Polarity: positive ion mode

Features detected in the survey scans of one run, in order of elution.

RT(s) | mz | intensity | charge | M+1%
473 | 99.512 | 1.5e4 | - | -
474 | 167.987 | 4.6e3 | - | -
474 | 140.995 | 1.5e4 | - | -
474 | 100.509 | 6.7e3 | - | -
474 | 186.980 | 6.2e3 | - | -
474 | 247.163 | 4.8e3 | - | -
474 | 220.026 | 4.0e3 | - | -
474 | 648.463 | 2.7e3 | - | -
474 | 516.386 | 7.0e3 | 1 | 46
474 | 111.020 | 4.8e3 | - | -
474 | 230.141 | 3.6e3 | - | -
474 | 421.239 | 3.0e3 | - | -
475 | 428.335 | 1.1e4 | 1 | 28
475 | 284.910 | 4.1e3 | - | -
475 | 727.567 | 6.2e3 | - | -
475 | 145.953 | 4.3e3 | - | -
475 | 560.412 | 5.3e3 | - | -
475 | 648.453 | 2.4e3 | - | -
476 | 111.089 | 5.3e3 | - | -
476 | 89.506 | 3.2e3 | - | -
476 | 142.988 | 6.5e3 | - | -
476 | 788.602 | 2.5e3 | - | -
476 | 239.149 | 2.5e3 | - | -
476 | 666.476 | 2.5e3 | - | -
477 | 118.121 | 1.1e4 | - | -
477 | 220.026 | 4.1e3 | - | -
477 | 177.115 | 3.0e3 | - | -
477 | 143.958 | 9.6e3 | - | -
477 | 100.955 | 7.5e3 | - | -
477 | 337.103 | 6.5e3 | - | -
477 | 429.334 | 3.1e3 | - | -
477 | 365.134 | 3.0e3 | - | -
477 | 158.962 | 2.8e3 | - | -
477 | 362.903 | 2.6e3 | - | -
477 | 667.556 | 8.1e3 | - | -
477 | 243.883 | 2.5e3 | - | -
478 | 261.130 | 8.9e3 | - | -
478 | 421.234 | 3.0e3 | - | -
478 | 473.366 | 3.8e3 | - | -
478 | 245.096 | 3.2e3 | - | -
479 | 283.172 | 2.5e3 | - | -
479 | 538.340 | 1.1e4 | 1 | 24
479 | 282.277 | 3.2e3 | - | -
479 | 622.443 | 2.8e3 | - | -
479 | 220.023 | 4.0e3 | - | -
480 | 465.242 | 2.8e3 | - | -
480 | 561.414 | 3.9e3 | 1 | 38
480 | 466.533 | 3.2e3 | - | -
480 | 391.194 | 3.0e3 | - | -
480 | 332.330 | 1.5e4 | - | -
480 | 312.328 | 1.2e4 | - | -
480 | 241.883 | 9.7e3 | - | -
480 | 310.310 | 8.3e3 | - | -
480 | 453.169 | 3.7e3 | - | -
480 | 382.322 | 3.4e3 | - | -
481 | 377.242 | 1.3e4 | - | -
481 | 389.197 | 7.4e3 | - | -
481 | 520.374 | 5.2e3 | - | -
481 | 315.193 | 3.6e3 | - | -
481 | 321.313 | 3.4e3 | - | -
481 | 513.216 | 2.7e3 | - | -
481 | 422.301 | 1.6e4 | 1 | 21
481 | 406.535 | 7.7e3 | - | -
481 | 384.304 | 4.1e3 | - | -
481 | 133.062 | 3.2e3 | - | -
481 | 788.605 | 2.8e3 | - | -
481 | 195.156 | 2.8e3 | - | -
482 | 261.127 | 8.7e3 | - | -
482 | 734.566 | 4.7e3 | - | -
482 | 473.364 | 3.5e3 | - | -
482 | 627.530 | 3.3e3 | - | -
482 | 229.139 | 9.7e3 | - | -
482 | 247.163 | 4.9e3 | - | -
482 | 445.334 | 4.6e3 | - | -
482 | 184.072 | 3.9e3 | - | -
482 | 604.438 | 3.8e3 | - | -
482 | 517.389 | 2.9e3 | - | -
482 | 559.386 | 2.5e3 | - | -
483 | 111.090 | 5.6e3 | - | -
483 | 190.106 | 3.4e3 | - | -
483 | 327.196 | 3.4e3 | - | -
483 | 762.589 | 6.3e3 | - | -
483 | 177.111 | 3.5e3 | - | -
483 | 139.093 | 2.5e3 | - | -
483 | 162.102 | 4.5e3 | - | -
483 | 245.096 | 3.0e3 | - | -
484 | 788.623 | 3.0e3 | - | -
484 | 706.588 | 2.5e3 | - | -
484 | 785.585 | 6.6e3 | - | -
485 | 111.019 | 4.5e3 | - | -
485 | 494.316 | 1.1e4 | - | -
485 | 393.217 | 4.7e3 | 1 | 22
485 | 443.250 | 3.4e3 | - | -
485 | 666.472 | 2.7e3 | - | -
485 | 832.584 | 6.6e3 | - | -
485 | 893.557 | 3.0e3 | 1 | 56
486 | 234.037 | 1.4e4 | - | -
486 | 230.138 | 3.7e3 | - | -
486 | 167.989 | 3.1e3 | - | -
486 | 868.545 | 3.1e3 | - | -
486 | 365.136 | 2.8e3 | - | -
486 | 236.070 | 6.9e3 | - | -
486 | 248.055 | 3.5e3 | - | -
486 | 177.111 | 2.7e3 | - | -
486 | 152.082 | 2.5e3 | - | -
487 | 768.580 | 3.4e3 | - | -
487 | 245.099 | 2.6e3 | - | -
488 | 218.151 | 4.6e3 | - | -
488 | 681.576 | 1.4e4 | 1 | 47
488 | 713.443 | 5.2e3 | 1 | 40
488 | 162.099 | 3.7e3 | - | -
488 | 365.134 | 3.0e3 | - | -
488 | 443.247 | 2.8e3 | - | -
488 | 368.427 | 2.7e3 | - | -
488 | 339.182 | 1.2e4 | - | -
488 | 848.538 | 1.1e4 | 1 | 44
488 | 782.851 | 1.1e4 | - | -
488 | 876.566 | 1.1e4 | 1 | 42
488 | 766.567 | 1.0e4 | 1 | 42
488 | 816.590 | 8.8e3 | 1 | 44
488 | 790.566 | 7.8e3 | 1 | 33
488 | 378.207 | 7.8e3 | 1 | 22
488 | 867.540 | 7.0e3 | - | -
488 | 463.202 | 6.7e3 | 1 | 28
488 | 796.518 | 6.1e3 | 1 | 46
488 | 158.963 | 5.6e3 | - | -
488 | 723.493 | 4.9e3 | - | -
488 | 824.541 | 4.9e3 | 1 | 38
488 | 557.217 | 3.7e3 | 1 | 26
488 | 670.417 | 3.7e3 | - | -
488 | 822.530 | 3.1e3 | 1 | 46
489 | 754.535 | 1.2e4 | 1 | 37
489 | 697.523 | 1.1e4 | 1 | 39
489 | 301.073 | 1.1e4 | - | -
489 | 651.566 | 1.1e4 | 1 | 42
489 | 450.290 | 1.0e4 | 1 | 19
489 | 327.225 | 8.5e3 | - | -
489 | 834.587 | 7.1e3 | - | -
489 | 835.659 | 5.2e3 | 1 | 46
489 | 469.230 | 5.1e3 | - | -
489 | 341.179 | 4.6e3 | - | -
489 | 158.152 | 4.6e3 | - | -
489 | 226.952 | 4.5e3 | - | -
489 | 792.583 | 4.2e3 | - | -
489 | 874.551 | 4.0e3 | 1 | 42
489 | 764.548 | 4.0e3 | 1 | 36
489 | 643.255 | 3.9e3 | 1 | 33
489 | 465.239 | 3.9e3 | - | -
489 | 283.261 | 3.9e3 | - | -
489 | 441.297 | 3.8e3 | - | -
489 | 483.249 | 3.6e3 | - | -
489 | 248.059 | 3.5e3 | - | -
489 | 865.526 | 3.4e3 | - | -
489 | 831.564 | 3.2e3 | - | -
489 | 741.533 | 2.9e3 | 1 | 56
489 | 721.473 | 2.9e3 | - | -
489 | 711.408 | 2.8e3 | 1 | 45
489 | 563.232 | 2.5e3 | - | -
489 | 582.368 | 8.0e3 | 1 | 21
489 | 834.599 | 7.2e3 | - | -
489 | 798.538 | 7.2e3 | - | -
489 | 362.237 | 5.0e3 | - | -
489 | 666.477 | 4.0e3 | 1 | 39
489 | 893.556 | 3.2e3 | - | -
489 | 271.154 | 3.0e3 | - | -
489 | 349.183 | 4.8e3 | - | -
489 | 190.109 | 2.7e3 | - | -
489 | 426.215 | 2.5e3 | - | -
490 | 421.233 | 4.1e3 | - | -
490 | 719.628 | 5.5e3 | 1 | 49
490 | 292.113 | 3.1e3 | - | -
490 | 384.202 | 2.9e3 | - | -
491 | 199.187 | 9.2e3 | 1 | 11
491 | 196.314 | 7.3e3 | - | -
491 | 675.542 | 3.2e3 | - | -
491 | 133.062 | 2.9e3 | - | -
491 | 427.303 | 7.0e3 | - | -
491 | 474.267 | 5.4e3 | - | -
491 | 230.141 | 3.9e3 | - | -
491 | 578.417 | 2.5e3 | - | -
492 | 461.263 | 4.8e3 | - | -
492 | 762.588 | 4.6e3 | - | -
492 | 400.303 | 4.3e3 | - | -
492 | 248.055 | 3.9e3 | - | -
492 | 399.250 | 3.8e3 | - | -
493 | 494.564 | 1.0e4 | 1 | 37
493 | 354.283 | 8.0e3 | - | -
493 | 351.288 | 7.3e3 | - | -
493 | 350.277 | 3.5e3 | - | -
493 | 285.300 | 6.5e3 | - | -
493 | 327.198 | 3.1e3 | - | -
493 | 460.267 | 4.7e3 | - | -
494 | 383.203 | 1.4e4 | - | -
494 | 339.286 | 5.4e3 | - | -
494 | 164.115 | 3.6e3 | - | -
494 | 433.268 | 1.1e4 | - | -
494 | 136.021 | 6.4e3 | - | -
494 | 384.312 | 4.4e3 | - | -
494 | 283.172 | 3.0e3 | - | -
494 | 534.388 | 2.5e3 | - | -
495 | 247.163 | 5.9e3 | - | -
495 | 414.267 | 3.4e3 | - | -
495 | 640.584 | 3.3e3 | 1 | 50
496 | 568.563 | 4.2e3 | - | -
496 | 785.585 | 3.9e3 | - | -
496 | 429.333 | 3.1e3 | - | -
496 | 215.092 | 3.5e3 | - | -
496 | 426.215 | 3.1e3 | - | -
496 | 434.275 | 2.6e3 | - | -
497 | 472.361 | 1.1e4 | - | -
497 | 610.576 | 5.6e3 | 1 | 44
497 | 384.306 | 5.2e3 | 1 | 24
497 | 460.274 | 4.1e3 | - | -
497 | 604.437 | 3.1e3 | 1 | 58
497 | 517.385 | 2.8e3 | - | -
497 | 247.167 | 6.1e3 | - | -
497 | 336.323 | 5.7e3 | 1 | 24
497 | 582.374 | 4.6e3 | - | -
497 | 243.941 | 3.1e3 | - | -
498 | 311.313 | 5.7e3 | - | -
498 | 426.221 | 2.9e3 | - | -
498 | 461.270 | 3.9e3 | - | -
498 | 139.096 | 3.3e3 | - | -
498 | 428.335 | 1.1e4 | - | -
498 | 163.096 | 5.2e3 | - | -
498 | 245.096 | 4.1e3 | - | -
498 | 283.172 | 2.5e3 | - | -
499 | 726.563 | 6.0e3 | - | -
499 | 239.149 | 2.6e3 | - | -
500 | 473.365 | 3.6e3 | - | -
500 | 271.151 | 2.6e3 | - | -
500 | 407.338 | 2.8e3 | - | -
500 | 362.908 | 2.5e3 | - | -
500 | 344.230 | 2.4e3 | - | -
501 | 357.137 | 7.8e3 | - | -
501 | 582.367 | 4.2e3 | - | -
501 | 164.116 | 4.0e3 | - | -
501 | 190.106 | 4.0e3 | - | -
501 | 460.269 | 3.7e3 | - | -
501 | 243.941 | 3.1e3 | - | -
501 | 272.156 | 3.2e3 | - | -
501 | 414.274 | 3.0e3 | - | -
502 | 312.088 | 6.4e3 | 1 | 23
502 | 341.305 | 3.3e3 | - | -
503 | 633.149 | 9.7e3 | 1 | 57
503 | 177.111 | 3.8e3 | - | -
503 | 139.098 | 3.1e3 | - | -
503 | 371.100 | 2.5e3 | - | -
503 | 709.508 | 1.0e4 | - | -
503 | 230.141 | 4.2e3 | - | -
504 | 685.435 | 1.4e4 | - | -
504 | 100.075 | 2.8e3 | - | -
504 | 218.148 | 3.7e3 | - | -
504 | 508.581 | 3.0e3 | - | -
504 | 762.589 | 2.5e3 | - | -
505 | 522.596 | 1.4e4 | 1 | 34
505 | 248.055 | 4.6e3 | - | -
505 | 271.154 | 2.7e3 | - | -
505 | 832.576 | 2.6e3 | - | -
505 | 629.235 | 4.3e3 | 1 | 41
505 | 583.256 | 3.8e3 | - | -
505 | 603.220 | 3.4e3 | 1 | 37
505 | 710.513 | 2.6e3 | - | -
505 | 584.261 | 1.5e4 | - | -
505 | 247.167 | 6.8e3 | - | -
505 | 239.149 | 2.7e3 | - | -
505 | 607.388 | 2.7e3 | - | -
505 | 581.239 | 2.6e3 | - | -
506 | 561.415 | 3.7e3 | - | -
506 | 820.605 | 3.6e3 | 1 | 46
506 | 382.312 | 2.6e3 | - | -
507 | 776.582 | 6.9e3 | 1 | 42
507 | 230.138 | 4.4e3 | - | -
508 | 247.163 | 6.4e3 | - | -
508 | 732.557 | 1.5e4 | 1 | 37
508 | 733.562 | 6.0e3 | - | -
508 | 686.438 | 5.9e3 | 1 | 28
508 | 737.516 | 5.8e3 | - | -
508 | 204.122 | 3.3e3 | - | -
508 | 220.023 | 6.3e3 | - | -
508 | 243.941 | 3.5e3 | - | -
508 | 638.604 | 4.2e3 | 1 | 46
509 | 693.491 | 1.0e4 | 1 | 39
509 | 151.094 | 2.6e3 | - | -
509 | 421.227 | 2.5e3 | - | -
510 | 672.535 | 3.0e3 | - | -
510 | 650.463 | 6.5e3 | 1 | 23
510 | 354.283 | 6.0e3 | - | -
510 | 332.332 | 1.5e4 | - | -
510 | 312.323 | 7.5e3 | - | -
510 | 167.992 | 6.9e3 | - | -
510 | 366.370 | 6.4e3 | - | -
511 | 628.512 | 7.5e3 | 1 | 36
511 | 215.093 | 3.4e3 | - | -
511 | 425.213 | 1.5e4 | - | -
511 | 229.141 | 1.2e4 | - | -
511 | 584.488 | 1.1e4 | 1 | 36
511 | 406.265 | 7.9e3 | - | -
511 | 512.426 | 6.4e3 | 1 | 32
511 | 226.952 | 4.9e3 | - | -
511 | 190.109 | 4.0e3 | - | -
511 | 540.461 | 1.2e4 | 1 | 32
511 | 471.331 | 4.5e3 | - | -
512 | 149.081 | 6.1e3 | - | -
512 | 686.434 | 4.3e3 | - | -
512 | 175.096 | 3.4e3 | - | -
512 | 339.345 | 2.5e3 | - | -
512 | 437.194 | 3.5e3 | - | -
512 | 271.151 | 3.4e3 | - | -
512 | 327.197 | 2.6e3 | - | -
512 | 150.101 | 7.0e3 | - | -
512 | 218.148 | 3.7e3 | - | -
512 | 384.306 | 3.5e3 | - | -
513 | 261.130 | 1.4e4 | - | -
513 | 236.070 | 6.8e3 | - | -
513 | 230.141 | 4.4e3 | - | -
513 | 152.117 | 3.0e3 | - | -
514 | 248.059 | 4.5e3 | - | -
514 | 582.371 | 3.8e3 | - | -
514 | 245.099 | 4.3e3 | - | -
514 | 133.077 | 2.9e3 | - | -
515 | 247.167 | 7.3e3 | - | -
515 | 121.027 | 4.8e3 | - | -
515 | 429.240 | 1.2e4 | 1 | 26
515 | 413.633 | 8.7e3 | - | -
515 | 247.163 | 6.3e3 | - | -
515 | 167.034 | 4.9e3 | - | -
515 | 421.232 | 2.6e3 | - | -
516 | 436.337 | 2.5e3 | - | -
516 | 393.295 | 6.3e3 | 1 | 19
516 | 151.089 | 2.5e3 | - | -
516 | 261.133 | 1.4e4 | - | -
517 | 550.629 | 8.8e3 | 1 | 47
518 | 248.052 | 4.5e3 | - | -
518 | 220.026 | 7.4e3 | - | -
518 | 218.148 | 3.5e3 | - | -
518 | 191.127 | 2.8e3 | - | -
518 | 261.130 | 1.4e4 | 1 | 11
519 | 403.235 | 3.1e3 | - | -
520 | 347.174 | 2.5e3 | - | -
520 | 504.361 | 1.0e4 | 1 | 32
520 | 459.301 | 9.1e3 | - | -
520 | 481.284 | 5.1e3 | 1 | 33
520 | 235.043 | 3.3e3 | - | -
520 | 220.023 | 7.1e3 | 1 | 17
520 | 248.055 | 4.8e3 | - | -
520 | 505.358 | 3.2e3 | - | -
520 | 215.089 | 2.9e3 | - | -
521 | 177.113 | 4.2e3 | - | -
521 | 231.132 | 2.7e3 | - | -
521 | 300.098 | 2.7e3 | - | -
521 | 133.072 | 2.6e3 | - | -
522 | 245.099 | 4.5e3 | - | -
522 | 301.073 | 4.1e3 | - | -
522 | 204.124 | 3.0e3 | - | -
522 | 384.312 | 2.5e3 | - | -
522 | 176.116 | 3.2e3 | - | -
522 | 195.158 | 2.5e3 | - | -
523 | 306.128 | 2.8e3 | - | -
523 | 230.141 | 4.1e3 | - | -
523 | 538.338 | 3.5e3 | - | -
525 | 165.112 | 5.6e3 | - | -
525 | 139.096 | 3.4e3 | - | -
525 | 220.026 | 6.8e3 | - | -
525 | 321.314 | 4.7e3 | - | -
526 | 247.167 | 5.4e3 | - | -
526 | 245.096 | 3.7e3 | - | -
526 | 133.074 | 3.1e3 | - | -
526 | 171.149 | 2.6e3 | - | -
526 | 538.344 | 2.9e3 | - | -
526 | 151.095 | 2.7e3 | - | -
526 | 383.205 | 4.9e3 | - | -
527 | 231.132 | 2.5e3 | - | -
527 | 190.107 | 4.2e3 | - | -
527 | 195.156 | 2.5e3 | - | -
528 | 152.118 | 3.6e3 | - | -
529 | 337.107 | 2.8e3 | - | -
529 | 218.148 | 3.2e3 | - | -
530 | 220.023 | 6.9e3 | - | -
530 | 414.267 | 5.5e3 | - | -
530 | 538.339 | 2.6e3 | - | -
530 | 426.218 | 2.4e3 | - | -
531 | 337.101 | 2.8e3 | - | -
531 | 243.944 | 2.6e3 | - | -
531 | 191.129 | 2.5e3 | - | -
531 | 383.200 | 5.6e3 | - | -
531 | 419.314 | 5.2e3 | - | -
531 | 230.138 | 3.1e3 | - | -
532 | 533.391 | 3.3e3 | 1 | 25
533 | 215.089 | 2.5e3 | - | -
533 | 362.902 | 2.6e3 | - | -
534 | 245.099 | 3.9e3 | - | -
535 | 577.411 | 2.5e3 | - | -
535 | 220.026 | 6.1e3 | - | -
536 | 444.331 | 4.1e3 | - | -
536 | 354.289 | 2.7e3 | - | -
537 | 247.163 | 3.1e3 | - | -
537 | 428.335 | 2.8e3 | - | -
537 | 248.055 | 3.8e3 | - | -
537 | 280.095 | 3.0e3 | - | -
